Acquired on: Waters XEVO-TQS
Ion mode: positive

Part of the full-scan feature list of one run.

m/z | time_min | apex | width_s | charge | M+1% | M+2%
700.342 | 8.38 | 1.3e8 | 12 | - | - | -
700.278 | 8.38 | 1.3e8 | 14 | - | - | -
700.598 | 8.38 | 1.3e8 | 14 | - | - | -
361.779 | 8.38 | 1.3e8 | 128 | - | - | -
788.691 | 8.38 | 1.3e8 | 6 | - | - | -
788.243 | 8.38 | 1.3e8 | 12 | - | - | -
700.214 | 8.38 | 1.3e8 | 12 | - | - | -
788.755 | 8.38 | 1.3e8 | 6 | - | - | -
363.187 | 8.38 | 1.2e8 | 135 | - | - | -
788.179 | 8.38 | 1.2e8 | 10 | - | - | -
700.150 | 8.38 | 1.2e8 | 10 | - | - | -
832.545 | 8.38 | 1.2e8 | 12 | - | - | -
832.481 | 8.38 | 1.1e8 | 12 | - | - | -
700.086 | 8.38 | 1.1e8 | 14 | - | - | -
832.288 | 8.38 | 1.1e8 | 18 | - | - | -
360.242 | 8.41 | 1.3e8 | 141 | - | - | -
146.494 | 8.41 | 1.3e8 | 135 | - | - | -
145.341 | 8.41 | 1.3e8 | 137 | - | - | -
361.587 | 8.41 | 1.3e8 | 131 | - | - | -
535.932 | 8.41 | 1.3e8 | 14 | - | - | -
361.651 | 8.41 | 1.3e8 | 128 | - | - | -
361.907 | 8.41 | 1.3e8 | 128 | - | - | -
656.615 | 8.41 | 1.3e8 | 90 | - | - | -
535.996 | 8.41 | 1.3e8 | 14 | - | - | -
656.551 | 8.41 | 1.3e8 | 88 | - | - | -
536.060 | 8.41 | 1.3e8 | 14 | - | - | -
612.440 | 8.41 | 1.3e8 | 12 | - | - | -
656.487 | 8.41 | 1.3e8 | 88 | - | - | -
612.376 | 8.41 | 1.2e8 | 8 | - | - | -
656.679 | 8.41 | 1.2e8 | 90 | - | - | -
656.423 | 8.41 | 1.2e8 | 39 | - | - | -
612.312 | 8.41 | 1.2e8 | 12 | - | - | -
536.124 | 8.41 | 1.2e8 | 12 | - | - | -
656.359 | 8.41 | 1.2e8 | 29 | - | - | -
656.743 | 8.41 | 1.2e8 | 92 | - | - | -
612.184 | 8.41 | 1.2e8 | 12 | - | - | -
536.188 | 8.41 | 1.1e8 | 16 | - | - | -
656.167 | 8.41 | 1.1e8 | 88 | - | - | -
656.295 | 8.41 | 1.1e8 | 55 | - | - | -
612.248 | 8.41 | 1.1e8 | 12 | - | - | -
656.231 | 8.41 | 1.1e8 | 55 | - | - | -
536.252 | 8.41 | 1.1e8 | 12 | - | - | -
656.103 | 8.41 | 1.0e8 | 88 | - | - | -
147.262 | 8.45 | 1.3e8 | 133 | - | - | -
362.163 | 8.48 | 1.3e8 | 128 | - | - | -
362.227 | 8.48 | 1.2e8 | 128 | - | - | -
459.294 | 8.51 | 1.3e8 | 12 | - | - | -
459.358 | 8.51 | 1.3e8 | 12 | - | - | -
459.230 | 8.51 | 1.3e8 | 12 | - | - | -
459.101 | 8.51 | 1.3e8 | 12 | - | - | -
362.099 | 8.51 | 1.3e8 | 128 | - | - | -
363.123 | 8.51 | 1.3e8 | 135 | - | - | -
663.210 | 8.55 | 1.3e8 | 8 | - | - | -
359.730 | 8.58 | 1.3e8 | 159 | - | - | -
361.971 | 8.58 | 1.3e8 | 128 | - | - | -
663.402 | 8.58 | 1.2e8 | 8 | - | - | -
615.385 | 8.72 | 1.3e8 | 10 | - | - | -
615.449 | 8.72 | 1.3e8 | 10 | - | - | -
615.577 | 8.72 | 1.3e8 | 10 | - | - | -
615.641 | 8.72 | 1.3e8 | 8 | - | - | -
615.705 | 8.72 | 1.3e8 | 10 | - | - | -
615.769 | 8.72 | 1.3e8 | 10 | - | - | -
549.569 | 8.75 | 1.3e8 | 14 | - | - | -
360.114 | 8.75 | 1.3e8 | 161 | - | - | -
359.858 | 8.75 | 1.3e8 | 163 | - | - | -
359.794 | 8.75 | 1.3e8 | 161 | - | - | -
359.602 | 8.75 | 1.3e8 | 163 | - | - | -
593.553 | 8.75 | 1.3e8 | 14 | - | - | -
593.617 | 8.75 | 1.3e8 | 10 | - | - | -
593.745 | 8.75 | 1.3e8 | 10 | - | - | -
571.529 | 8.75 | 1.3e8 | 12 | - | - | -
571.593 | 8.75 | 1.3e8 | 10 | - | - | -
571.657 | 8.75 | 1.3e8 | 10 | - | - | -
571.721 | 8.75 | 1.3e8 | 12 | - | - | -
571.977 | 8.75 | 1.3e8 | 10 | - | - | -
572.041 | 8.75 | 1.3e8 | 10 | - | - | -
571.465 | 8.75 | 1.3e8 | 10 | - | - | -
615.513 | 8.75 | 1.3e8 | 8 | - | - | -
528.121 | 8.75 | 1.3e8 | 6 | - | - | -
528.057 | 8.75 | 1.3e8 | 8 | - | - | -
527.993 | 8.75 | 1.3e8 | 8 | - | - | -
527.929 | 8.75 | 1.3e8 | 8 | - | - | -
527.865 | 8.75 | 1.3e8 | 8 | - | - | -
527.801 | 8.75 | 1.3e8 | 8 | - | - | -
527.737 | 8.75 | 1.3e8 | 8 | - | - | -
527.673 | 8.75 | 1.3e8 | 10 | - | - | -
527.609 | 8.75 | 1.3e8 | 10 | - | - | -
527.545 | 8.75 | 1.3e8 | 10 | - | - | -
527.481 | 8.75 | 1.3e8 | 10 | - | - | -
527.417 | 8.75 | 1.3e8 | 10 | - | - | -
527.353 | 8.75 | 1.3e8 | 8 | - | - | -
527.225 | 8.75 | 1.3e8 | 8 | - | - | -
527.161 | 8.75 | 1.3e8 | 8 | - | - | -
527.097 | 8.75 | 1.3e8 | 8 | - | - | -
527.033 | 8.75 | 1.3e8 | 8 | - | - | -
526.969 | 8.75 | 1.3e8 | 8 | - | - | -
527.289 | 8.75 | 1.3e8 | 8 | - | - | -
359.730 | 8.82 | 1.3e8 | 159 | - | - | -
145.341 | 8.82 | 1.3e8 | 137 | - | - | -
684.721 | 8.82 | 1.3e8 | 6 | - | - | -
684.657 | 8.82 | 1.3e8 | 6 | - | - | -
684.593 | 8.82 | 1.3e8 | 8 | - | - | -
684.529 | 8.82 | 1.3e8 | 6 | - | - | -
684.465 | 8.82 | 1.3e8 | 6 | - | - | -
684.401 | 8.82 | 1.3e8 | 6 | - | - | -
684.337 | 8.82 | 1.3e8 | 8 | - | - | -
684.273 | 8.82 | 1.3e8 | 8 | - | - | -
684.209 | 8.82 | 1.3e8 | 8 | - | - | -
684.145 | 8.82 | 1.3e8 | 6 | - | - | -
596.114 | 8.82 | 1.3e8 | 10 | - | - | -
596.178 | 8.82 | 1.3e8 | 10 | - | - | -
596.306 | 8.82 | 1.3e8 | 10 | - | - | -
596.370 | 8.82 | 1.3e8 | 10 | - | - | -
596.434 | 8.82 | 1.3e8 | 10 | - | - | -
596.562 | 8.82 | 1.3e8 | 10 | - | - | -
361.459 | 8.82 | 1.3e8 | 163 | - | - | -
596.050 | 8.82 | 1.3e8 | 10 | - | - | -
552.194 | 8.82 | 1.3e8 | 10 | - | - | -
684.785 | 8.82 | 1.3e8 | 8 | - | - | -
552.130 | 8.82 | 1.3e8 | 10 | - | - | -
595.986 | 8.82 | 1.2e8 | 10 | - | - | -
552.002 | 8.82 | 1.2e8 | 10 | - | - | -
360.050 | 8.85 | 1.3e8 | 159 | - | - | -
359.986 | 8.85 | 1.3e8 | 163 | - | - | -
359.922 | 8.96 | 1.3e8 | 163 | - | - | -
359.730 | 8.96 | 1.3e8 | 159 | - | - | -
69.130 | 8.96 | 1.3e8 | 71 | - | - | -
146.494 | 8.99 | 1.3e8 | 135 | - | - | -
68.810 | 8.99 | 1.3e8 | 73 | - | - | -
68.874 | 8.99 | 1.3e8 | 77 | - | - | -
69.002 | 8.99 | 1.3e8 | 75 | - | - | -
68.554 | 8.99 | 1.3e8 | 51 | - | - | -
360.050 | 9.02 | 1.3e8 | 159 | - | - | -
69.066 | 9.02 | 1.3e8 | 77 | - | - | -
68.746 | 9.02 | 1.3e8 | 71 | - | - | -
740.483 | 9.02 | 1.2e8 | 37 | - | - | -
740.547 | 9.02 | 1.2e8 | 37 | - | - | -
740.611 | 9.02 | 1.2e8 | 37 | - | - | -
740.739 | 9.02 | 1.2e8 | 37 | - | - | -
740.675 | 9.02 | 1.1e8 | 35 | - | - | -
740.419 | 9.02 | 1.1e8 | 35 | - | - | -
740.803 | 9.02 | 1.1e8 | 35 | - | - | -
69.194 | 9.06 | 1.3e8 | 73 | - | - | -
68.682 | 9.06 | 1.3e8 | 69 | - | - | -
68.938 | 9.06 | 1.3e8 | 75 | - | - | -
740.355 | 9.06 | 1.1e8 | 35 | - | - | -
69.258 | 9.13 | 1.3e8 | 65 | - | - | -
69.002 | 9.13 | 1.3e8 | 75 | - | - | -
68.618 | 9.13 | 1.3e8 | 67 | - | - | -
69.322 | 9.16 | 1.2e8 | 51 | - | - | -
359.794 | 9.19 | 1.3e8 | 161 | - | - | -
146.494 | 9.19 | 1.3e8 | 135 | - | - | -
147.262 | 9.19 | 1.3e8 | 133 | - | - | -
146.430 | 9.23 | 1.3e8 | 90 | - | - | -
147.326 | 9.23 | 1.3e8 | 92 | - | - | -
145.469 | 9.23 | 1.3e8 | 20 | - | - | -
145.853 | 9.23 | 1.2e8 | 16 | - | - | -
145.725 | 9.23 | 1.2e8 | 16 | - | - | -
145.982 | 9.23 | 1.2e8 | 16 | - | - | -
145.918 | 9.23 | 1.2e8 | 18 | - | - | -
145.789 | 9.23 | 1.2e8 | 16 | - | - | -
146.110 | 9.23 | 1.1e8 | 14 | - | - | -
146.046 | 9.23 | 1.1e8 | 20 | - | - | -
146.174 | 9.23 | 1.1e8 | 14 | - | - | -
145.661 | 9.23 | 1.1e8 | 14 | - | - | -
147.454 | 9.23 | 1.1e8 | 16 | - | - | -
145.597 | 9.23 | 1.0e8 | 16 | - | - | -
145.533 | 9.23 | 1.0e8 | 14 | - | - | -
172.174 | 9.26 | 1.3e8 | 8 | - | - | -
171.918 | 9.26 | 1.3e8 | 8 | - | - | -
172.046 | 9.26 | 1.3e8 | 8 | - | - | -
171.854 | 9.26 | 1.3e8 | 8 | - | - | -
171.982 | 9.26 | 1.3e8 | 8 | - | - | -
172.110 | 9.26 | 1.3e8 | 8 | - | - | -
171.661 | 9.26 | 1.3e8 | 8 | - | - | -
171.725 | 9.26 | 1.3e8 | 8 | - | - | -
171.790 | 9.26 | 1.3e8 | 8 | - | - | -
171.597 | 9.26 | 1.2e8 | 8 | - | - | -
171.533 | 9.26 | 1.2e8 | 8 | - | - | -
172.238 | 9.26 | 1.2e8 | 8 | - | - | -
145.405 | 9.36 | 1.3e8 | 100 | - | - | -
147.390 | 9.36 | 1.3e8 | 20 | - | - | -
147.326 | 9.36 | 1.3e8 | 92 | - | - | -
125.937 | 9.36 | 1.3e8 | 8 | - | - | -
126.129 | 9.36 | 1.3e8 | 8 | - | - | -
126.065 | 9.36 | 1.3e8 | 8 | - | - | -
125.873 | 9.36 | 1.3e8 | 8 | - | - | -
126.001 | 9.36 | 1.3e8 | 8 | - | - | -
125.745 | 9.36 | 1.3e8 | 8 | - | - | -
126.193 | 9.36 | 1.3e8 | 8 | - | - | -
125.809 | 9.36 | 1.3e8 | 8 | - | - | -
125.681 | 9.36 | 1.2e8 | 8 | - | - | -
144.381 | 9.36 | 1.2e8 | 77 | - | - | -
125.616 | 9.36 | 1.1e8 | 8 | - | - | -
167.051 | 9.36 | 1.1e8 | 8 | - | - | -
166.923 | 9.36 | 1.1e8 | 8 | - | - | -
167.179 | 9.36 | 1.1e8 | 8 | - | - | -
125.552 | 9.36 | 1.1e8 | 8 | - | - | -
167.115 | 9.36 | 1.0e8 | 8 | - | - | -
166.987 | 9.36 | 1.0e8 | 8 | - | - | -
